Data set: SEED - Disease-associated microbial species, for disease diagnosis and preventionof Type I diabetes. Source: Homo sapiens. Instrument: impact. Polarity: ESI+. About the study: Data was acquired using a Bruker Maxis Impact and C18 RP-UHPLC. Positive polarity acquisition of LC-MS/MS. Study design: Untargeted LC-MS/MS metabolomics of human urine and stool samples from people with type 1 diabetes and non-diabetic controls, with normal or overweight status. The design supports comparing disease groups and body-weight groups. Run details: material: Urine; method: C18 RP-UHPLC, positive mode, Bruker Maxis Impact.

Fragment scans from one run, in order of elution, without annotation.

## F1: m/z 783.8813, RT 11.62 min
783.8815=1.00
765.2737=0.02
765.5231=0.02
765.7729=0.01
525.3583=0.01
765.0184=0.01
438.2888=0.01
766.0190=0.01
467.3128=0.01
496.3325=0.01
226.9527=0.01
409.2713=0.01

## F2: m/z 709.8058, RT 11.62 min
686.8083=1.00
687.1435=0.99
687.4774=0.66
687.8115=0.30
688.1447=0.14
706.7358=0.12
706.9864=0.10
706.4866=0.10
707.4903=0.06
707.2372=0.06

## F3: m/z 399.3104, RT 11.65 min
399.3105=1.00
129.9882=0.20
90.9753=0.06
379.3201=0.04
261.1108=0.04
397.3013=0.03
85.9969=0.03

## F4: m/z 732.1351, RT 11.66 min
686.8099=1.00
687.1442=0.99
687.4757=0.65
687.8154=0.39
730.5012=0.27
730.1680=0.23
226.9525=0.22
688.1447=0.13
728.4919=0.13
706.4860=0.12
728.9972=0.10
728.7566=0.10
719.4865=0.10
695.7260=0.10
706.8262=0.10
706.1536=0.10
729.2549=0.09
158.9648=0.08
728.6951=0.07
719.2850=0.07
717.4943=0.06
695.4795=0.06
729.4958=0.06
718.0012=0.06
717.7416=0.06
265.9656=0.05
728.8911=0.05
695.9707=0.05

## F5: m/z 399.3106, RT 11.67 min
399.3099=1.00
129.9876=0.16
197.9748=0.04
90.9762=0.04
158.9660=0.03
265.9696=0.03
261.1152=0.03

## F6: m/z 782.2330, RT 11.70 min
765.5186=1.00
780.0321=0.92
226.9538=0.90
765.2720=0.85
779.5330=0.74
779.7906=0.70
765.0223=0.70
496.3310=0.65
780.2753=0.62
525.3536=0.57
467.8114=0.49
765.7720=0.46
496.8336=0.46
766.0262=0.46
467.3065=0.46
409.2718=0.44
438.2912=0.42
778.8714=0.41
447.2952=0.37
778.5425=0.35
780.5278=0.34
737.4990=0.33
554.3690=0.32
679.4581=0.31
766.2627=0.29
621.4250=0.28
778.6140=0.28

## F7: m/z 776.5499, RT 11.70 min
467.3120=1.00
438.2896=0.90
496.3340=0.85
226.9512=0.76
525.3555=0.70
496.8333=0.62
409.2734=0.60
687.1434=0.57
380.2518=0.52
765.2695=0.52
743.2601=0.48
554.3730=0.43
583.3953=0.39
687.4763=0.36
686.8110=0.34
157.1043=0.33
743.5078=0.33
409.7714=0.33
525.8568=0.33
467.8110=0.31
265.9614=0.29
117.0914=0.29
389.2535=0.27
447.2945=0.26
743.7582=0.26
737.5046=0.25
612.9211=0.25
706.6437=0.24

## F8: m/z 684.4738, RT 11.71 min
684.4669=1.00
680.9734=0.97
681.4719=0.55
681.2218=0.53
680.7214=0.41
438.2898=0.36
447.2948=0.35
679.4697=0.33
467.3118=0.32
409.2694=0.30
505.3411=0.27
389.2470=0.25
563.3809=0.25
621.4253=0.23
313.1966=0.23
681.7984=0.22
525.3571=0.22
380.2495=0.21
496.3342=0.19
438.7913=0.19
409.7741=0.19
681.6649=0.18
681.7295=0.18
682.4582=0.18

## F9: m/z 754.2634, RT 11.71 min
754.2647=1.00
687.1436=0.24
686.8080=0.22
687.4781=0.15
226.9529=0.13
751.5266=0.12
706.4911=0.09
730.1699=0.09
737.0992=0.09
706.1588=0.09
752.5325=0.08
730.4963=0.08
706.8351=0.08
687.8027=0.08
736.2410=0.06
736.4996=0.06
750.8510=0.06
727.8830=0.05
750.5117=0.05
743.2586=0.04
717.7430=0.04
717.9951=0.04
158.9640=0.04
728.0956=0.04
705.8190=0.04
743.7594=0.03
717.5006=0.03
751.2710=0.03

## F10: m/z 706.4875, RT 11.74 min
686.8085=1.00
687.1423=0.98
706.4895=0.59
687.4778=0.55
226.9525=0.25
687.8136=0.21
688.1478=0.09
158.9635=0.07
365.1388=0.06

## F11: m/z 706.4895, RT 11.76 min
706.4899=1.00
687.1415=0.91
686.8080=0.88
687.4783=0.55
226.9523=0.25
687.8124=0.22
688.1478=0.08
158.9648=0.07
365.1377=0.06

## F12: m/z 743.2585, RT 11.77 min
743.2590=1.00
265.9634=0.74
226.9521=0.60
687.1456=0.39
686.8032=0.37
687.4731=0.21
129.9880=0.16
728.4920=0.14
706.4846=0.13
728.2900=0.13
739.7520=0.12
158.9645=0.11
719.4872=0.11
727.8884=0.10
401.9377=0.10
728.0852=0.09
706.7339=0.08
706.9803=0.08
740.5056=0.08
197.9737=0.08
707.2463=0.07
294.9412=0.07
728.6849=0.07
362.9292=0.07
740.2396=0.06
719.2753=0.06
687.8157=0.06
732.0079=0.06

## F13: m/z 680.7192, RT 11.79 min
365.1380=1.00
680.7231=0.69
337.1068=0.56
366.1430=0.26
467.3089=0.18
438.2892=0.17
409.2712=0.16
226.9521=0.16
677.7099=0.13
380.2440=0.13
677.4640=0.10
447.2931=0.10
525.3566=0.09
158.9663=0.09
496.3288=0.08
338.1062=0.08
380.7538=0.08
467.8232=0.08
496.8324=0.08
371.2400=0.08
677.9717=0.07
554.3780=0.07
409.7708=0.06
563.3813=0.06
270.9792=0.06
505.3346=0.06
438.7908=0.06
525.8516=0.06

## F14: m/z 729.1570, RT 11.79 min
706.4904=1.00
706.1565=0.97
706.8236=0.62
687.1419=0.32
707.1603=0.30
686.8098=0.28
707.4923=0.17
687.4788=0.12
705.4869=0.10
226.9518=0.09
705.8202=0.08
696.2355=0.05
158.9645=0.05
725.4853=0.05
719.2754=0.05
707.8408=0.05
719.6887=0.05
695.7321=0.04

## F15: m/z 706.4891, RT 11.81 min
706.4896=1.00
686.8073=0.19
687.1425=0.18
226.9520=0.12
687.4796=0.11
687.8109=0.05
158.9647=0.03
365.1375=0.03
688.1396=0.02
362.9276=0.01
90.9768=0.01
496.3354=0.01
686.7349=0.01
227.9556=0.01
688.4741=0.01
366.1424=0.01

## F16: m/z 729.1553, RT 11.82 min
706.4894=1.00
706.1577=0.95
706.8239=0.70
707.1569=0.32
686.8105=0.13
707.4941=0.12
687.1399=0.11
687.4808=0.08
226.9518=0.07
707.8296=0.06
705.8186=0.06
725.4942=0.05
705.4753=0.05

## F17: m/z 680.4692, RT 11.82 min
365.1379=1.00
337.1063=0.56
680.4694=0.47
366.1410=0.17
226.9528=0.13
677.9630=0.11
677.4534=0.09
677.7123=0.08
496.3304=0.06
467.3150=0.06
678.2124=0.06
158.9659=0.06
380.2527=0.05
389.2563=0.05
338.1062=0.05
117.0907=0.05
525.3550=0.04

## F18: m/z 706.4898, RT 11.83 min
706.4891=1.00
687.1412=0.10
226.9518=0.10
686.8068=0.09
687.4753=0.04
365.1372=0.03
158.9648=0.03
687.8151=0.02
621.4208=0.01
362.9260=0.01
90.9777=0.01
438.2910=0.01
467.3161=0.01
366.1418=0.01
409.2699=0.01
447.2957=0.01
688.1490=0.01
380.2496=0.01

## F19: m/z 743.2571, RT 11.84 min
743.2565=1.00
226.9520=0.54
265.9623=0.54
706.4883=0.18
158.9649=0.14
739.5046=0.13
740.4982=0.11
728.2816=0.10
401.9384=0.10
362.9285=0.09
686.8058=0.09
129.9879=0.09
706.8224=0.08
732.2584=0.08
728.0777=0.08
687.1396=0.07
687.4810=0.07
706.7316=0.07
740.0103=0.07
727.8853=0.07
706.1538=0.06
728.4959=0.06
200.9550=0.06
740.7265=0.06
430.9239=0.05
739.7626=0.05
701.8492=0.05
695.7349=0.05

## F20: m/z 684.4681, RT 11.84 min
680.9713=1.00
684.4651=0.83
681.2266=0.67
681.4648=0.49
680.7249=0.34
681.6559=0.25
681.7108=0.18
226.9533=0.12
666.4637=0.10
681.6102=0.09
682.6100=0.09
158.9614=0.09
467.3089=0.08
681.5662=0.08
681.8621=0.08
666.2154=0.08
525.3606=0.08
681.0478=0.08

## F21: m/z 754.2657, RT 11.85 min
754.2662=1.00
706.4896=0.96
706.1563=0.79
706.8250=0.58
707.1595=0.23
226.9510=0.16
751.5211=0.16
743.2572=0.09
707.4891=0.08
733.7396=0.08
265.9655=0.08
706.5640=0.08
750.5081=0.07
243.9441=0.07
736.2446=0.07
743.5031=0.06
687.4776=0.06
721.2473=0.06
730.4929=0.06
707.8301=0.05
736.8947=0.05
158.9669=0.05
752.5106=0.05
329.2515=0.05
686.8016=0.05
742.9957=0.05
751.2708=0.05
718.9797=0.05

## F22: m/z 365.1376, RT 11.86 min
365.1379=1.00
90.9769=1.00
158.9642=0.58
226.9538=0.19

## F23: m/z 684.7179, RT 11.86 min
684.7189=1.00
681.2213=0.45
681.4708=0.30
680.9746=0.18
681.6562=0.14
681.7197=0.12
681.8624=0.10
265.9639=0.09
666.2124=0.08
158.9632=0.08
226.9505=0.08
681.9838=0.07
682.6186=0.07
666.4551=0.06
682.1395=0.06
682.0434=0.06

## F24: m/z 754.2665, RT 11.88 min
706.4890=1.00
754.2627=0.75
706.1561=0.72
706.8212=0.60
707.1586=0.27
707.4984=0.16
751.5162=0.14
226.9526=0.10
750.5078=0.08
735.9932=0.07
752.5259=0.07
743.0090=0.07
736.4986=0.07
158.9634=0.06
265.9675=0.06
721.2426=0.05
707.8109=0.05
721.4935=0.04
751.1805=0.04
733.9918=0.04
243.9410=0.04
743.2640=0.04

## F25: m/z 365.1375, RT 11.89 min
90.9765=1.00
365.1372=0.95
158.9647=0.59
226.9520=0.26
243.0983=0.06
161.0161=0.05

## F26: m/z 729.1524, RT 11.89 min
706.4894=1.00
706.1550=0.91
706.8235=0.67
707.1597=0.32
707.4931=0.14

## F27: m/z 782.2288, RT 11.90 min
779.7817=1.00
780.2805=0.68
780.0324=0.68
779.5320=0.67
765.2692=0.53
765.5185=0.50
780.5296=0.32
765.7675=0.31
765.0181=0.30
226.9520=0.30
438.2909=0.18
779.1990=0.17
766.5238=0.17
778.8635=0.16
554.3724=0.16
380.2509=0.16
706.1496=0.16
467.3123=0.14
438.7942=0.14
778.5496=0.14
447.2994=0.13
766.0193=0.13
525.3535=0.13
265.9601=0.13

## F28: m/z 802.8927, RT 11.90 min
783.8794=1.00
783.5463=0.96
784.2133=0.67
802.8943=0.54
784.5467=0.40
784.8825=0.14
226.9509=0.11
791.0412=0.07
790.7853=0.06
785.2073=0.05
790.5383=0.05

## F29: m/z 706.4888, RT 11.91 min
706.4895=1.00
226.9518=0.04
158.9645=0.01
365.1378=0.01
686.8082=0.01
687.1346=0.01
687.4741=0.01
438.2904=0.01

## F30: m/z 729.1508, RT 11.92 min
706.4900=1.00
706.1550=0.98
706.8239=0.60
707.1579=0.34
707.4937=0.13
